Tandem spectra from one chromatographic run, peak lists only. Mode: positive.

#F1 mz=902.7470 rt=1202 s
603.538 100
885.627 78
602.657 36
884.778 35
573.414 26
622.320 22
601.551 16
571.500 15
784.773 15
620.568 15
851.545 15
574.588 15
587.408 13
594.596 13
857.600 12
579.582 12
619.683 11
622.943 11
446.136 11
301.947 11
577.587 9
548.675 9

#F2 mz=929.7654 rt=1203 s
911.643 100
649.612 44
673.370 40
866.630 20
895.196 16
878.735 15
876.544 14
646.909 12
601.228 11
664.677 10
772.591 10
249.042 8
407.321 8
383.412 8
648.680 8
802.491 8
640.315 8
504.967 7
323.044 7
471.675 7
651.497 6
893.596 6

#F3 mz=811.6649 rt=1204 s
465.352 100
793.485 78
311.207 21
489.347 20
569.397 14
293.210 14
649.433 13
794.464 12
543.326 12
511.293 11
623.420 11
775.533 9
597.439 9
571.407 9
545.378 8
466.377 7
513.309 7
337.306 7
515.358 7
595.339 5
463.334 5
491.324 5

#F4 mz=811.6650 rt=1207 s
465.315 100
793.483 76
311.183 22
489.345 18
649.398 13
543.355 13
794.517 11
511.309 11
293.192 11
569.374 11
623.414 10
545.365 9
775.509 9
571.421 8
513.377 7
597.390 7
515.340 6
466.314 6
595.365 6
337.237 5
491.352 5
463.300 5

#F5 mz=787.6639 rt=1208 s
769.503 100
599.415 35
489.321 27
491.329 18
597.412 17
571.400 13
770.475 13
440.348 12
751.509 11
441.337 9
439.361 7
517.320 6
625.488 5
545.413 4
569.421 3
337.250 3
312.183 3
600.444 3
513.351 3
261.158 2
515.345 2
313.208 2

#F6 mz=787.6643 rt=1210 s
769.469 100
599.466 31
489.339 25
597.431 16
491.374 15
770.463 14
571.398 13
751.528 11
440.329 10
441.321 7
625.446 6
439.339 6
517.317 5
545.369 4
600.482 4
569.406 3
337.231 3
312.211 2
487.293 2
513.313 2
519.360 2
490.396 2

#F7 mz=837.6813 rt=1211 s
820.595 100
492.351 30
570.364 28
598.500 24
540.347 21
572.410 21
491.395 21
596.436 19
802.532 15
571.368 13
542.303 12
555.375 12
819.504 9
778.505 9
597.523 9
622.345 8
569.395 8
581.373 8
541.311 8
544.337 8
311.255 7
595.331 7

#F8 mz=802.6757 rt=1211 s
545.639 100
471.299 86
546.520 71
521.587 68
490.428 62
519.531 61
489.416 59
463.523 50
575.567 35
492.469 30
576.547 25
527.196 20
367.312 19
454.325 17
233.048 17
518.764 16
603.330 16
509.216 16
784.592 15
657.782 15
215.130 13
453.412 12

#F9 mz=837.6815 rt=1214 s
820.521 100
492.379 32
596.436 31
598.413 25
491.318 22
572.449 22
570.269 19
802.453 19
540.428 17
571.345 16
544.250 14
597.441 12
623.544 12
778.610 12
539.554 11
819.615 11
600.427 11
568.502 11
542.356 10
555.312 10
569.331 9
293.209 9

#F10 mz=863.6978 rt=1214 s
846.605 100
598.369 33
596.423 27
597.382 26
845.656 25
595.425 24
517.302 24
518.344 22
568.412 20
337.192 18
570.416 16
569.477 15
565.355 13
828.662 12
622.453 11
567.408 10
566.341 10
338.210 9
648.436 9
544.387 6
543.355 6
600.401 6

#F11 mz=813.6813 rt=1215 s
795.527 100
597.425 49
517.326 21
515.362 15
796.587 12
571.438 9
777.553 7
466.372 7
519.346 6
598.409 6
569.406 6
595.406 6
599.421 6
467.379 5
337.193 5
543.371 4
465.398 4
545.337 3
651.474 3
317.217 2

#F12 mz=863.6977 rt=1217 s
846.596 100
596.376 34
598.401 34
518.361 30
517.337 25
597.373 24
595.443 22
845.678 19
337.197 18
570.363 16
569.475 15
568.422 15
566.344 15
828.575 14
567.438 14
338.216 11
622.418 10
544.343 9
565.326 8
543.423 8
311.203 7
542.380 6

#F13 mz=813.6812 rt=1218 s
795.519 100
597.401 49
517.353 20
515.372 16
571.413 13
777.480 11
519.412 10
796.537 8
595.448 7
569.416 6
466.329 5
543.314 5
599.480 5
337.229 5
467.336 4
545.365 4
598.520 3
465.329 3
573.423 3
317.197 2
513.327 2
541.358 2

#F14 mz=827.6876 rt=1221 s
571.502 100
809.540 62
599.524 30
573.488 27
515.466 25
547.406 23
497.603 23
601.564 23
491.495 21
545.479 19
489.436 17
517.452 12
487.360 12
715.605 10
471.446 10
543.395 10
473.468 10
265.184 9
753.607 9
339.323 8
535.408 8
313.238 8

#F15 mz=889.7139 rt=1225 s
872.586 100
871.640 37
596.384 33
544.344 32
543.364 30
595.389 22
569.421 22
337.274 19
609.433 18
648.454 18
570.395 18
854.589 17
621.341 14
594.445 14
593.360 13
592.219 13
317.245 13
568.463 13
647.521 12
635.383 10
567.442 9
335.120 8

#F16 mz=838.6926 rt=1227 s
821.574 100
597.405 45
541.326 18
820.536 16
543.340 16
595.435 15
545.368 14
569.401 12
599.468 11
803.569 11
492.370 9
571.394 9
337.263 8
491.390 7
570.347 7
567.355 4
311.212 3
598.412 3
539.374 3
615.400 3
493.413 3
317.198 3

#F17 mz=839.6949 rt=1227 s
822.488 100
598.469 29
542.402 12
597.397 12
804.715 10
546.442 9
543.368 9
544.422 8
596.389 7
570.235 7
583.443 7
545.458 5
541.455 5
572.453 5
539.455 5
338.255 4
569.316 4
821.532 4
600.520 4
337.370 4
557.606 4
752.702 3

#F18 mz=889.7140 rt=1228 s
872.589 100
543.356 45
871.630 44
544.341 26
595.410 26
337.297 26
569.390 21
596.456 16
647.402 15
570.440 15
609.519 14
593.473 13
567.349 13
591.381 12
621.535 12
311.210 12
854.618 12
594.450 11
648.416 10
635.387 10
592.404 9
568.494 9

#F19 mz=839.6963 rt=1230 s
822.559 100
598.441 34
597.437 24
821.629 18
542.414 13
596.379 13
600.528 12
546.403 12
544.415 10
804.588 10
541.395 9
545.407 7
570.409 7
595.405 6
599.455 6
569.426 6
543.498 5
572.366 5
337.196 4
338.268 3
540.537 3
571.416 3

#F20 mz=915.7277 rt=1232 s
898.594 100
635.394 74
596.377 46
570.394 43
569.400 40
595.430 17
621.484 16
317.127 16
637.370 14
622.536 13
620.398 11
619.464 9
598.467 9
611.370 8
617.222 8
594.527 8
597.423 8
618.682 7
335.246 7
648.324 7
659.420 6
897.587 6

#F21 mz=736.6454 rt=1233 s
575.407 100
463.307 90
439.292 83
719.421 11
465.288 11
437.290 7
263.130 6
547.402 5
491.451 4
519.356 4
313.232 2

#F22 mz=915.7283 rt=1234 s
898.633 100
570.384 74
635.469 65
569.365 28
637.542 27
596.319 26
595.375 20
619.367 20
317.160 19
622.485 15
621.400 14
337.302 14
659.503 13
594.277 12
646.404 12
620.346 12
338.263 11
319.235 11
648.622 10
633.590 8
598.576 8
611.583 7

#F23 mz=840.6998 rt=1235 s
823.686 100
599.426 78
598.546 58
600.702 43
545.563 35
543.276 22
557.689 21
597.581 18
572.593 18
546.321 18
477.511 16
624.600 15
755.791 15
584.399 14
542.348 12
797.684 12
699.278 12
615.467 11
825.475 11
522.744 11
753.740 11
199.042 10

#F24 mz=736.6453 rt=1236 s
575.418 100
463.295 97
439.301 82
465.311 10
719.422 9
437.305 8
263.167 5
547.393 5
519.360 3
491.301 3
462.748 3
245.218 2
701.578 2

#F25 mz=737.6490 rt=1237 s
463.309 100
576.432 86
439.317 84
575.388 73
464.325 61
440.315 49
720.399 11
465.361 10
263.180 9
466.370 7
719.469 6
437.267 5
438.341 4
519.332 3
547.378 3
520.356 3
245.163 3
491.343 3
548.369 3
492.370 2
264.213 2

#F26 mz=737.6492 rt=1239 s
463.267 100
575.423 98
439.355 77
576.418 61
464.307 49
440.333 38
438.824 10
465.336 9
263.184 9
720.379 9
719.313 6
437.273 4
466.325 4
491.397 4
547.361 4
519.420 3
245.186 3
548.418 3
313.236 2

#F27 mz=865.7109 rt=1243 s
848.592 100
847.646 26
571.435 18
570.450 17
572.425 17
569.415 16
598.442 14
597.430 12
567.392 12
830.713 11
596.392 11
568.364 10
595.393 9
599.440 5
337.165 5
600.433 5
829.563 3
594.396 3
593.402 2
574.386 2
259.180 2
241.178 2

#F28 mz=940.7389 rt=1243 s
595.346 100
923.572 79
647.436 32
337.236 22
645.408 18
597.376 11
621.373 10
643.416 10
335.183 8
311.216 8
905.646 7
293.200 5
619.455 4
309.201 3
241.141 3
333.337 3
593.308 3
569.577 2
291.113 2
385.318 2
595.855 2
243.163 2

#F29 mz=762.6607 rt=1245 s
601.411 100
745.476 71
465.342 63
463.318 63
573.423 29
491.313 22
727.503 13
545.402 7
519.340 6
744.514 6
440.318 6
547.376 5
439.319 5
489.385 3
493.337 3
517.331 3
263.171 3
575.403 3

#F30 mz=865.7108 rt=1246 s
848.567 100
847.537 49
597.421 20
569.425 19
598.409 19
567.369 17
571.402 17
572.396 16
570.472 16
595.430 14
830.571 13
599.465 12
568.406 11
596.426 10
600.427 8
337.223 7
829.530 5
593.418 5
545.395 4
259.126 3
573.390 3
594.388 3

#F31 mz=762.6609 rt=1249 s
601.463 100
745.466 71
463.327 64
465.302 63
573.400 30
491.470 21
727.517 13
519.320 8
547.380 7
545.347 7
489.278 4
517.323 4
600.919 4
440.300 3
575.442 3
744.477 3
263.161 3
493.298 3

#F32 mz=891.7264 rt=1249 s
874.573 100
873.587 29
597.430 28
598.418 27
596.474 22
595.438 18
594.398 13
593.398 13
856.598 9
337.235 9
241.217 4
335.199 4
599.496 3
259.159 3
855.473 3
600.465 3
338.218 3
571.550 2

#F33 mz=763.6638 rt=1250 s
601.434 100
465.361 67
463.333 63
745.517 61
573.439 30
602.466 28
491.376 22
746.494 22
466.367 14
464.346 14
727.530 13
547.427 9
545.410 9
574.476 8
519.379 8
492.376 5
489.333 5
575.447 4
728.595 4
517.279 4
493.282 4
263.172 3

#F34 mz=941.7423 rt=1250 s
924.620 100
595.423 87
596.401 70
923.656 28
337.182 27
647.444 25
648.472 23
644.406 13
338.296 13
645.418 11
335.197 11
311.137 11
621.439 10
646.425 10
598.369 10
622.428 9
597.342 9
643.443 9
906.643 8
620.403 8
293.299 7
309.159 6

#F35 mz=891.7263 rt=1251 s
874.589 100
873.590 35
597.453 30
598.453 25
595.446 22
596.443 21
593.389 16
594.404 14
856.600 9
337.170 7
571.489 5
855.611 4
599.467 4
335.173 3
570.374 3
600.473 3
569.466 3
572.428 3
317.247 3
338.307 2
520.478 2
259.164 2

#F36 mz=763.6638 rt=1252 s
601.452 100
745.521 70
465.322 68
463.320 65
602.439 31
573.422 29
491.357 23
746.545 21
466.358 15
464.387 13
727.506 11
545.398 9
547.399 9
519.380 9
574.446 8
575.451 7
489.333 6
517.383 5
492.408 5
728.504 5
493.349 5
263.284 3

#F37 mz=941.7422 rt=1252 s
924.645 100
596.388 90
595.398 70
337.229 25
647.434 25
923.735 24
648.447 24
622.272 14
646.484 14
311.128 12
644.390 11
645.377 10
643.467 10
620.435 9
338.297 9
335.242 9
621.331 8
293.248 7
241.128 7
906.594 7
619.417 6
597.410 6

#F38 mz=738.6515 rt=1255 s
577.442 100
464.344 92
440.310 71
465.345 67
576.480 64
441.329 45
439.305 38
463.343 33
575.539 18
721.426 15
466.362 7
467.359 7
263.181 6
264.149 5
438.258 5
549.411 4
521.335 3
548.477 3
245.214 3
703.606 2
493.343 2
720.210 2

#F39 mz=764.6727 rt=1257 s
602.468 100
746.486 93
466.354 56
464.354 47
465.401 36
463.348 32
574.446 28
576.465 25
601.479 23
492.381 20
728.541 19
548.374 15
490.355 12
546.414 10
491.374 10
520.369 9
573.480 9
575.461 9
489.398 7
518.360 6
547.429 6
494.377 4

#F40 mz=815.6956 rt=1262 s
797.540 100
599.428 42
517.337 31
597.425 16
798.595 16
519.366 14
779.498 10
571.416 9
573.457 7
545.392 7
600.458 6
543.363 4
518.407 3
337.236 3
515.391 3
780.532 2
598.478 2
572.448 2

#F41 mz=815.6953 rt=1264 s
797.558 100
599.437 44
517.337 29
798.587 22
597.425 19
519.379 17
779.571 11
573.381 9
600.443 8
571.393 8
545.406 7
543.352 5
518.383 4
337.271 3
598.458 3
515.459 3
780.579 3
520.423 2
261.176 2

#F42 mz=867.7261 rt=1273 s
850.624 100
570.366 14
849.772 11
832.575 10
598.493 9
572.396 9
600.416 7
569.420 6
597.420 6
596.475 4
571.378 4
599.395 3
602.590 2
574.442 2

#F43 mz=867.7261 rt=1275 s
850.579 100
849.726 15
570.399 12
598.407 10
569.406 10
832.538 9
572.396 9
571.393 8
600.429 6
597.454 6
596.486 5
573.396 4
599.419 3
574.517 3
595.432 2

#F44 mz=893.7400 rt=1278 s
876.604 100
598.467 25
596.353 16
597.461 13
595.390 10
600.457 9
875.670 8
858.605 6
599.466 4
637.583 4
613.421 2
317.114 2
337.237 2

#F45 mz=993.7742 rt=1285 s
648.448 100
647.404 70
976.635 50
337.215 10
696.429 10
672.527 6
293.231 6
975.623 6
695.394 5
650.396 5
338.248 4
367.238 4
294.220 4
671.341 4
646.375 4
311.152 4
958.608 4
649.396 3
312.138 3
385.223 2
645.387 2

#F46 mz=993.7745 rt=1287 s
648.455 100
647.422 89
976.646 51
337.160 13
293.206 9
696.413 9
672.432 8
311.184 6
695.481 6
958.635 6
649.455 5
650.390 5
646.331 4
671.359 3
309.251 3
338.199 3
319.155 3
975.414 2
294.188 2
385.184 2
295.331 2

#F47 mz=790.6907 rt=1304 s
573.402 100
773.507 90
493.318 88
519.353 81
575.438 59
601.472 57
491.344 34
517.322 25
547.412 23
545.386 22
755.515 20
521.376 11
576.458 5
772.418 4
495.370 3
577.421 3
629.569 3
319.221 3
313.223 3
574.339 2
257.074 2
463.317 2

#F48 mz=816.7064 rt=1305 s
799.527 100
519.370 54
599.456 49
573.389 18
545.391 16
781.588 9
601.489 9
798.525 7
547.394 6
517.350 6
521.524 6
571.364 5
575.429 3
548.386 3
576.399 3
574.421 2

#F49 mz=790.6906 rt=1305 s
573.417 100
493.326 90
773.505 89
519.377 77
575.403 62
601.429 53
491.327 34
517.355 30
547.401 21
545.380 21
755.563 17
521.391 11
263.239 4
629.542 3
772.623 3
495.408 3
337.167 3
319.243 3
245.191 2
576.568 2

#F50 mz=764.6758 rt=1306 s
467.327 100
491.348 98
575.400 95
465.304 36
547.398 31
519.381 29
603.410 27
493.320 19
747.437 16
549.428 9
463.285 8
263.207 8
521.416 7
577.461 4
245.147 3
729.490 3
313.154 2
495.360 2

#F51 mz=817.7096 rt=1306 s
799.546 100
519.383 51
599.461 46
800.500 31
573.415 19
545.399 16
600.461 10
520.383 9
781.564 8
601.464 8
517.328 7
521.372 6
547.404 5
571.363 5
546.428 4
574.384 3
548.397 2

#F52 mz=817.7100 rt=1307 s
799.568 100
519.370 47
599.460 42
800.576 28
573.402 17
545.381 16
600.480 10
781.595 9
520.428 8
601.471 8
547.456 6
517.337 6
571.429 6
521.393 6
574.438 4
546.410 3
518.770 2
602.463 2

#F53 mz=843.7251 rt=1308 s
826.591 100
546.358 23
600.454 23
599.523 11
572.366 10
808.582 9
545.368 8
574.431 8
598.420 6
825.558 6
548.383 6
573.448 5
597.516 4
571.412 3
547.393 3
544.316 2

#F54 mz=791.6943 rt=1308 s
773.564 100
573.398 95
493.352 95
575.430 88
519.368 79
601.416 50
517.347 44
491.334 38
547.418 27
545.442 25
755.573 20
774.575 16
574.569 13
521.377 13
576.468 10
494.378 9
520.402 8
602.503 6
573.931 6
492.353 6
518.341 5
495.364 5

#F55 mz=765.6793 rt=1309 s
467.360 100
491.340 91
575.420 86
465.360 36
547.427 28
519.356 25
603.445 21
493.361 18
747.405 17
576.385 12
549.411 9
492.370 9
468.363 9
463.335 8
263.184 6
521.363 6
577.459 4
748.384 4
548.444 3
520.278 3
466.370 3
245.165 3

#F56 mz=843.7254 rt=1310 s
826.560 100
600.460 22
546.401 20
825.605 15
545.434 14
599.489 12
572.414 11
808.590 10
574.439 8
571.410 7
548.362 6
598.446 5
573.408 5
547.445 4
544.440 3
597.389 3
807.570 2

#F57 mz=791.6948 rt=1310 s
575.412 100
573.422 95
493.368 90
773.540 88
519.394 72
601.433 46
517.357 43
491.352 36
547.382 32
774.471 23
545.376 21
574.454 20
755.482 16
576.461 16
494.319 15
520.406 15
521.390 12
602.412 10
495.371 6
548.437 6
756.578 6
313.262 6

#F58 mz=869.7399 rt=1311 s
852.601 100
572.387 16
598.416 12
600.461 8
571.427 7
574.377 7
834.526 6
599.533 5
597.478 5
573.438 3
851.602 3
602.550 3

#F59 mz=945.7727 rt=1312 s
928.679 100
600.420 56
599.428 32
648.437 23
647.423 14
598.414 10
910.699 7
650.490 7
649.389 6
337.228 5
928.073 5
338.154 5
597.420 5
602.398 5
311.341 4
243.226 3
573.586 2
319.264 2
820.819 2

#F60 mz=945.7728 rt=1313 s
928.655 100
600.472 74
599.475 46
648.506 26
647.448 13
598.485 11
928.048 8
650.407 7
319.153 6
293.207 6
597.445 6
337.259 6
910.712 5
649.472 4
312.311 4
338.082 4
574.380 4
646.205 3
557.329 3
311.314 3
624.637 3
710.441 2

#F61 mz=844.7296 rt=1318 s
827.659 100
600.427 18
573.456 15
546.601 14
601.113 12
618.311 11
548.442 11
574.382 9
572.172 9
809.656 9
361.161 6
306.054 5
644.514 5
689.750 5
549.511 5
602.531 5
715.889 4
576.551 4
337.014 4
547.141 4
599.160 4
572.725 4

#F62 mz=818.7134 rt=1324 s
801.544 100
800.583 29
520.405 27
521.359 22
575.402 22
601.484 20
600.447 18
577.451 17
576.496 16
574.460 14
519.408 13
783.607 12
603.477 10
573.453 10
546.409 9
547.409 9
545.424 9
602.500 8
522.477 7
548.374 7
572.389 7
518.319 5

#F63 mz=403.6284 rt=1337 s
385.338 100
311.287 55
329.222 50
291.324 42
333.208 28
193.093 22
339.272 19
287.316 14
367.224 14
121.052 12
275.048 11
227.182 5
262.909 5
333.727 5
185.000 4

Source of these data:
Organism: Mus musculus
Acquired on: LTQ-FT Thermo Scientific
Preparation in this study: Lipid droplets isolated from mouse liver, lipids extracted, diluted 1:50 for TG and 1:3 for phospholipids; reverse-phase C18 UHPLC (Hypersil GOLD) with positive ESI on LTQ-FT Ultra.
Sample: material: hepatocyte lipid droplets; method: phospholipid positive mode LC-MS, FT-ICR; genotype: wild type; treatment: fasted, normal chow diet
Project: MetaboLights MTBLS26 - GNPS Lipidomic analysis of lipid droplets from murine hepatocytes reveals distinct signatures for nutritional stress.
